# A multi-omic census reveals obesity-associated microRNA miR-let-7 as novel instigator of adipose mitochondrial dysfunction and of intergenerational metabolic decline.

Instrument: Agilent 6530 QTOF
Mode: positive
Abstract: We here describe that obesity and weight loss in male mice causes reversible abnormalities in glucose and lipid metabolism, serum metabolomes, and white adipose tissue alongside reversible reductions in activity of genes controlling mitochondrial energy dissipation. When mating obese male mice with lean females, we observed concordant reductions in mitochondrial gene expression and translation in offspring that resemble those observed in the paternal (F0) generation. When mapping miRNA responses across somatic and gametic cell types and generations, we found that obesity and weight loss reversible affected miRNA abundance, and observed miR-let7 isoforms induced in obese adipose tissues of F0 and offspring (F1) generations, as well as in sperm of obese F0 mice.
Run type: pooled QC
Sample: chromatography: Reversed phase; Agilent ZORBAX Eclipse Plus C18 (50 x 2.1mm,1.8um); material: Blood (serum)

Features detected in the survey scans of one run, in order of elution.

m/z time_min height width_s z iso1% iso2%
443.310 8.34 1.3e3 4 - - -
643.111 8.34 1.1e3 3 - - -
711.101 8.34 1.0e3 3 - - -
186.010 8.34 7.0e2 2 - - -
434.199 8.35 1.8e3 2 - - -
331.208 8.35 1.4e3 3 - - -
380.336 8.35 1.1e3 2 - - -
178.122 8.35 7.4e2 6 - - -
304.300 8.36 2.9e3 2 - - -
298.346 8.36 2.0e3 2 - - -
122.095 8.36 1.5e3 2 - - -
465.250 8.36 8.4e2 2 - - -
342.372 8.36 3.8e3 2 1 25 -
230.251 8.36 1.7e3 2 - - -
272.263 8.36 9.6e2 3 - - -
290.270 8.36 8.7e2 2 - - -
459.275 8.36 7.8e2 6 - - -
270.312 8.36 7.1e2 2 - - -
332.328 8.37 1.6e3 2 - - -
227.957 8.37 7.4e2 4 - - -
122.053 8.37 2.1e3 10 - - -
114.067 8.38 1.1e3 14 - - -
118.088 8.39 1.3e3 3 - - -
459.281 8.39 8.6e2 13 - - -
430.389 8.39 1.4e3 1 - - -
312.360 8.39 1.3e3 2 - - -
227.120 8.39 1.3e3 6 - - -
900.443 8.40 9.3e2 16 - - -
391.285 8.40 1.3e3 7 - - -
770.845 8.40 1.3e3 2 - - -
443.304 8.41 1.3e3 3 - - -
915.420 8.41 8.0e2 17 - - -
121.141 8.42 1.3e3 5 - - -
122.090 8.42 8.2e2 2 - - -
448.348 8.42 7.4e2 4 - - -
140.070 8.42 6.9e2 8 - - -
678.475 8.42 6.8e2 2 - - -
388.396 8.42 1.9e3 2 - - -
458.280 8.42 1.8e3 24 - - -
150.026 8.42 9.3e2 4 - - -
899.439 8.43 1.5e3 2 - - -
435.327 8.43 9.1e2 5 - - -
195.125 8.43 7.6e2 3 - - -
894.486 8.43 1.1e3 23 - - -
335.220 8.43 9.1e2 4 - - -
261.133 8.44 7.9e2 3 - - -
335.225 8.44 1.0e3 4 - - -
128.150 8.44 8.7e2 7 - - -
150.027 8.45 1.3e3 9 - - -
426.314 8.45 7.8e2 4 - - -
482.405 8.45 7.5e2 7 - - -
623.447 8.45 7.1e2 3 - - -
443.311 8.45 1.6e3 3 - - -
60.045 8.46 1.3e3 7 - - -
722.507 8.46 7.7e2 13 - - -
456.303 8.47 7.6e2 4 - - -
195.124 8.47 7.6e2 19 - - -
135.005 8.47 7.5e2 6 - - -
417.302 8.47 1.6e3 5 - - -
147.982 8.47 9.3e2 6 - - -
435.330 8.47 8.4e2 5 - - -
441.527 8.47 8.1e2 5 - - -
391.283 8.48 1.4e3 11 - - -
766.522 8.48 9.1e2 5 - - -
85.101 8.48 2.6e3 53 - - -
443.304 8.48 1.6e3 4 - - -
217.104 8.48 1.1e3 8 - - -
294.179 8.48 8.8e2 5 - - -
455.294 8.49 1.8e3 6 - - -
100.186 8.49 6.7e2 3 - - -
859.605 8.49 3.4e3 32 1 62 26
71.086 8.50 3.6e3 49 - - -
270.281 8.50 7.0e2 2 - - -
422.331 8.50 1.3e3 2 - - -
703.478 8.50 1.1e3 4 - - -
422.325 8.51 1.6e3 8 - - -
471.265 8.51 8.3e2 9 - - -
257.301 8.51 1.0e3 3 - - -
167.033 8.51 8.4e2 2 - - -
992.740 8.51 7.0e2 9 - - -
377.225 8.51 6.8e2 3 - - -
182.190 8.52 1.0e3 11 - - -
377.234 8.52 7.8e2 3 - - -
293.174 8.53 3.7e3 61 - - -
473.267 8.53 9.3e2 13 - - -
766.535 8.53 8.5e2 4 1 56 -
352.335 8.53 7.5e2 5 - - -
443.309 8.53 1.4e3 8 - - -
501.167 8.54 9.5e2 7 - - -
664.457 8.54 8.2e2 21 - - -
456.314 8.54 8.0e2 3 - - -
410.474 8.54 7.8e2 3 - - -
271.188 8.54 1.5e3 3 - - -
392.288 8.54 7.1e2 10 - - -
447.346 8.55 2.3e3 25 - - -
147.984 8.55 1.1e3 12 - - -
149.120 8.55 8.7e2 6 - - -
663.453 8.55 1.4e3 21 - - -
182.192 8.55 8.7e2 2 - - -
766.526 8.55 8.3e2 10 - - -
100.183 8.55 7.3e2 4 - - -
417.299 8.56 1.6e3 9 1 37 -
249.205 8.56 1.3e3 4 - - -
121.168 8.56 6.7e2 5 - - -
57.070 8.57 1.3e3 15 - - -
114.064 8.57 1.0e3 1 - - -
601.438 8.57 7.7e2 10 2 57 -
422.327 8.58 1.6e3 8 - - -
480.236 8.58 1.4e3 23 - - -
249.208 8.58 1.2e3 2 - - -
678.473 8.58 7.6e2 10 - - -
121.139 8.59 1.0e3 3 - - -
135.003 8.59 8.6e2 15 - - -
456.296 8.59 6.8e2 3 - - -
276.167 8.60 1.3e3 7 - - -
145.110 8.60 1.1e3 10 - - -
229.272 8.60 8.2e2 9 - - -
363.211 8.61 8.6e2 4 - - -
360.339 8.61 7.6e2 10 - - -
294.180 8.61 7.9e2 7 - - -
448.350 8.62 1.1e3 6 - - -
352.340 8.62 1.0e3 5 - - -
722.509 8.63 9.6e2 6 - - -
426.312 8.63 7.8e2 3 - - -
270.978 8.63 7.2e2 9 - - -
501.167 8.63 7.0e2 3 - - -
422.324 8.64 1.6e3 9 - - -
455.302 8.65 2.0e3 15 1 42 -
257.303 8.65 9.7e2 7 - - -
417.303 8.65 1.4e3 2 - - -
100.156 8.66 1.2e3 5 - - -
145.113 8.66 1.1e3 2 - - -
448.357 8.66 7.5e2 1 - - -
535.398 8.66 7.2e2 9 - - -
468.414 8.67 1.5e3 7 - - -
121.140 8.67 1.1e3 5 - - -
294.936 8.67 1.0e3 3 - - -
678.466 8.67 7.0e2 4 - - -
239.145 8.67 6.9e2 5 - - -
149.122 8.67 6.8e2 3 - - -
501.161 8.68 9.0e2 3 - - -
923.003 8.69 1.2e3 4 - - -
122.090 8.69 1.1e3 3 - - -
838.829 8.69 7.6e2 3 - - -
271.153 8.69 7.6e2 4 - - -
899.440 8.69 1.2e3 9 - - -
391.281 8.69 1.2e3 1 - - -
352.338 8.69 9.6e2 7 - - -
448.345 8.69 7.6e2 3 - - -
407.205 8.69 6.9e2 2 - - -
406.207 8.70 1.4e3 3 - - -
276.169 8.70 1.2e3 8 - - -
455.301 8.70 1.8e3 9 - - -
342.369 8.70 1.1e3 2 - - -
182.191 8.71 1.2e3 12 - - -
438.499 8.71 9.7e2 3 - - -
261.130 8.71 9.5e2 12 - - -
178.122 8.71 7.7e2 8 - - -
341.358 8.71 6.7e2 8 - - -
122.053 8.71 2.0e3 56 - - -
458.285 8.71 1.3e3 3 - - -
294.942 8.71 1.1e3 5 - - -
861.627 8.71 8.2e2 11 - - -
598.628 8.71 7.8e2 5 1 62 -
722.503 8.72 9.7e2 5 - - -
435.340 8.72 9.7e2 5 - - -
103.134 8.72 7.8e2 3 - - -
422.330 8.72 1.5e3 3 - - -
217.104 8.72 1.3e3 11 - - -
352.344 8.72 9.3e2 3 - - -
304.299 8.72 8.1e2 5 - - -
391.287 8.73 1.4e3 6 - - -
383.207 8.73 1.2e3 3 - - -
810.553 8.73 8.2e2 14 - - -
417.300 8.74 1.5e3 4 1 33 -
634.877 8.74 1.3e3 6 - - -
150.027 8.74 1.3e3 17 - - -
383.203 8.74 1.3e3 4 - - -
770.855 8.74 8.4e2 4 - - -
459.277 8.74 8.1e2 6 - - -
443.307 8.74 1.4e3 10 - - -
663.455 8.74 1.3e3 6 - - -
361.221 8.74 7.9e2 4 - - -
456.312 8.74 7.8e2 5 - - -
229.272 8.74 7.4e2 4 - - -
899.436 8.75 1.1e3 9 1 54 -
468.418 8.75 2.6e3 5 1 34 -
498.902 8.75 1.5e3 13 - - -
663.446 8.76 1.2e3 3 - - -
496.415 8.76 8.5e2 3 - - -
634.444 8.76 7.9e2 11 - - -
391.282 8.76 1.5e3 24 - - -
455.308 8.77 1.9e3 5 - - -
408.363 8.77 7.6e2 4 - - -
103.131 8.79 9.3e2 19 - - -
195.124 8.79 7.0e2 2 - - -
998.703 8.79 6.7e2 5 - - -
422.325 8.79 1.3e3 1 - - -
342.376 8.79 1.2e3 3 - - -
360.338 8.79 6.8e2 9 - - -
426.314 8.80 6.9e2 3 - - -
145.079 8.80 2.0e3 4 - - -
999.684 8.80 8.5e2 19 - - -
447.343 8.81 1.9e3 18 - - -
923.007 8.81 1.1e3 8 - - -
147.078 8.81 9.5e2 4 - - -
452.392 8.81 7.7e2 9 - - -
1013.675 8.81 7.1e2 19 - - -
458.277 8.81 1.5e3 10 - - -
405.299 8.81 1.3e3 19 - - -
943.975 8.81 1.2e3 6 - - -
114.064 8.82 8.6e2 3 - - -
273.166 8.82 6.9e2 13 - - -
861.611 8.83 8.7e2 6 - - -
471.270 8.83 6.8e2 6 - - -
195.126 8.83 6.9e2 3 - - -
114.068 8.84 1.1e3 19 - - -
663.452 8.84 9.9e2 4 - - -
182.187 8.84 9.2e2 3 - - -
340.359 8.85 1.8e3 6 - - -
456.312 8.85 9.0e2 3 - - -
417.297 8.85 1.5e3 20 - - -
342.373 8.85 1.3e3 3 - - -
634.868 8.85 1.1e3 7 - - -
722.505 8.85 8.5e2 6 - - -
540.442 8.85 6.7e2 5 - - -
122.055 8.86 1.6e3 2 - - -
452.512 8.86 1.1e3 5 - - -
304.301 8.86 8.4e2 5 - - -
124.086 8.86 7.3e2 3 - - -
261.129 8.87 8.9e2 5 - - -
349.238 8.87 7.2e2 3 - - -
274.272 8.87 6.9e2 13 - - -
984.702 8.87 6.7e2 1 - - -
459.271 8.88 8.2e2 2 - - -
943.987 8.89 1.2e3 36 - - -
147.983 8.90 1.2e3 15 - - -
468.409 8.90 7.1e2 7 - - -
425.212 8.90 1.4e3 6 - - -
182.191 8.90 1.2e3 7 - - -
121.140 8.90 1.0e3 2 - - -
195.123 8.90 8.5e2 7 - - -
329.187 8.90 7.1e2 2 - - -
983.709 8.91 9.5e2 14 - - -
403.226 8.91 9.1e2 2 - - -
257.302 8.91 8.9e2 2 - - -
434.330 8.91 4.0e3 8 - - -
406.201 8.91 1.7e3 22 1 42 -
672.517 8.91 1.1e3 4 - - -
276.166 8.91 1.1e3 7 - - -
678.473 8.91 8.9e2 9 - - -
448.338 8.92 8.8e2 2 - - -
770.838 8.92 8.9e2 4 - - -
100.156 8.93 1.4e3 13 - - -
294.177 8.93 9.1e2 3 - - -
368.424 8.93 7.3e2 7 - - -
722.497 8.93 9.0e2 9 - - -
340.355 8.94 2.0e3 12 - - -
362.925 8.94 1.7e3 13 - - -
628.494 8.94 1.1e3 3 - - -
150.024 8.94 1.1e3 5 - - -
304.296 8.94 9.0e2 19 - - -
459.273 8.94 8.6e2 12 - - -
217.103 8.95 1.5e3 36 - - -
628.501 8.95 1.2e3 3 - - -
770.848 8.95 1.0e3 2 - - -
122.094 8.95 1.3e3 23 - - -
448.344 8.95 7.9e2 3 - - -
227.125 8.96 1.7e3 26 - - -
498.897 8.96 1.6e3 21 - - -
480.233 8.96 1.4e3 10 - - -
634.876 8.96 1.2e3 9 - - -
407.200 8.96 6.9e2 3 - - -
873.606 8.96 6.8e2 4 - - -
455.306 8.96 2.4e3 24 1 35 -
566.885 8.96 1.6e3 19 - - -
584.475 8.96 1.2e3 5 1 50 -
435.335 8.96 1.1e3 2 - - -
406.304 8.96 7.4e2 5 - - -
446.886 8.96 7.1e2 16 - - -
859.599 8.97 4.1e3 27 1 57 21
584.465 8.97 1.5e3 5 1 41 -
261.130 8.97 1.0e3 9 - - -
426.307 8.97 9.9e2 6 - - -
242.924 8.97 9.4e2 13 - - -
100.182 8.97 8.0e2 12 - - -
422.318 8.97 1.4e3 2 - - -
999.679 8.97 8.2e2 3 - - -
195.119 8.97 8.2e2 3 - - -
434.335 8.98 3.9e3 6 - - -
859.605 8.98 3.8e3 3 1 62 23
405.299 8.98 1.5e3 4 - - -
485.189 8.98 1.5e3 16 1 30 -
501.167 8.98 9.2e2 4 - - -
923.013 8.98 8.9e2 5 - - -
294.177 8.98 8.6e2 4 - - -
309.131 8.98 7.2e2 5 - - -
540.445 8.99 1.7e3 4 1 38 -
276.168 8.99 1.0e3 9 - - -
59.060 8.99 9.9e2 3 - - -
545.404 8.99 7.8e2 3 - - -
496.417 8.99 1.8e3 4 1 40 -
566.891 8.99 1.3e3 4 - - -
242.927 8.99 1.0e3 8 - - -
974.801 8.99 7.0e2 29 - - -
434.189 8.99 6.9e2 4 - - -
422.325 9.00 1.3e3 7 - - -
501.375 9.00 1.1e3 2 - - -
195.124 9.00 6.8e2 10 - - -
408.367 9.01 2.4e3 3 - - -
435.339 9.01 9.2e2 7 - - -
999.689 9.01 8.7e2 14 1 74 -
413.321 9.01 2.1e3 4 1 25 -
452.392 9.01 2.0e3 4 1 37 -
364.339 9.01 1.7e3 3 - - -
997.686 9.01 1.1e3 17 - - -
150.027 9.01 1.0e3 9 - - -
770.843 9.01 9.8e2 2 - - -
983.700 9.01 7.0e2 3 - - -
369.296 9.02 1.8e3 3 - - -
458.273 9.02 1.6e3 3 - - -
770.857 9.02 9.2e2 3 - - -
100.155 9.02 1.3e3 8 - - -
121.137 9.02 1.0e3 6 - - -
466.528 9.02 7.9e2 4 - - -
434.331 9.03 3.7e3 13 - - -
663.446 9.03 1.1e3 14 - - -
147.983 9.03 1.3e3 7 - - -
158.153 9.03 1.1e3 15 - - -
273.164 9.03 8.3e2 9 - - -
298.346 9.03 7.1e2 5 - - -
227.127 9.04 1.3e3 2 - - -
471.262 9.04 7.0e2 3 - - -
352.337 9.04 1.3e3 29 - - -
923.002 9.06 9.1e2 8 - - -
271.158 9.06 7.0e2 2 - - -
145.078 9.06 1.9e3 3 - - -
178.120 9.06 7.1e2 7 - - -
227.123 9.07 1.8e3 6 - - -
145.111 9.07 1.1e3 3 - - -
422.320 9.08 1.4e3 8 - - -
150.025 9.08 9.9e2 9 - - -
147.078 9.08 9.2e2 3 - - -
448.343 9.08 7.0e2 4 - - -
228.267 9.08 3.7e3 25 - - -
114.065 9.08 8.4e2 13 - - -
367.222 9.08 6.8e2 2 - - -
1013.666 9.09 1.0e3 17 1 72 -
471.279 9.09 7.0e2 2 - - -
122.094 9.09 1.7e3 15 - - -
998.685 9.09 7.7e2 16 - - -
448.352 9.11 7.5e2 7 - - -
184.982 9.11 6.8e2 8 - - -
435.334 9.12 7.8e2 21 - - -
251.045 9.12 1.3e3 5 - - -
1014.674 9.12 7.9e2 5 - - -
456.308 9.13 8.8e2 8 - - -
261.130 9.13 8.7e2 5 - - -
426.305 9.13 8.2e2 8 - - -
406.202 9.13 1.6e3 3 - - -
417.296 9.13 1.5e3 11 - - -
294.177 9.13 8.6e2 2 - - -
329.188 9.13 7.9e2 4 - - -
178.118 9.13 6.7e2 3 - - -
422.325 9.14 1.2e3 5 - - -
121.140 9.14 9.6e2 6 - - -
770.846 9.14 9.5e2 20 - - -
663.451 9.14 1.1e3 6 - - -
481.231 9.14 6.9e2 4 - - -
274.270 9.14 6.9e2 6 - - -
327.192 9.15 1.2e3 7 - - -
485.189 9.15 1.2e3 5 - - -
458.276 9.16 1.6e3 10 - - -
997.688 9.16 1.3e3 13 - - -
501.164 9.16 9.9e2 12 - - -
64.081 9.17 8.3e2 39 - - -
135.002 9.17 7.1e2 39 - - -
145.114 9.17 1.1e3 4 - - -
391.278 9.17 1.0e3 2 - - -
678.478 9.17 6.7e2 9 - - -
915.412 9.18 6.8e2 12 - - -
275.164 9.18 3.5e3 21 - - -
498.896 9.18 1.2e3 1 - - -
195.122 9.18 6.8e2 4 - - -
342.370 9.19 1.7e3 23 - - -
182.188 9.19 1.4e3 11 - - -
923.002 9.19 9.8e2 6 - - -
459.272 9.19 8.6e2 2 - - -
702.859 9.19 1.3e3 9 - - -
434.195 9.19 6.8e2 4 - - -
838.825 9.20 9.0e2 3 - - -
90.934 9.20 8.3e2 5 - - -
998.694 9.20 7.4e2 14 1 95 -
634.872 9.20 1.5e3 12 - - -
722.498 9.21 8.9e2 9 1 46 -
261.134 9.21 7.7e2 4 - - -
1042.793 9.21 7.4e2 2 - - -
327.379 9.22 3.7e3 32 1 16 -
362.925 9.22 1.9e3 13 - - -
899.438 9.22 1.1e3 22 1 59 -
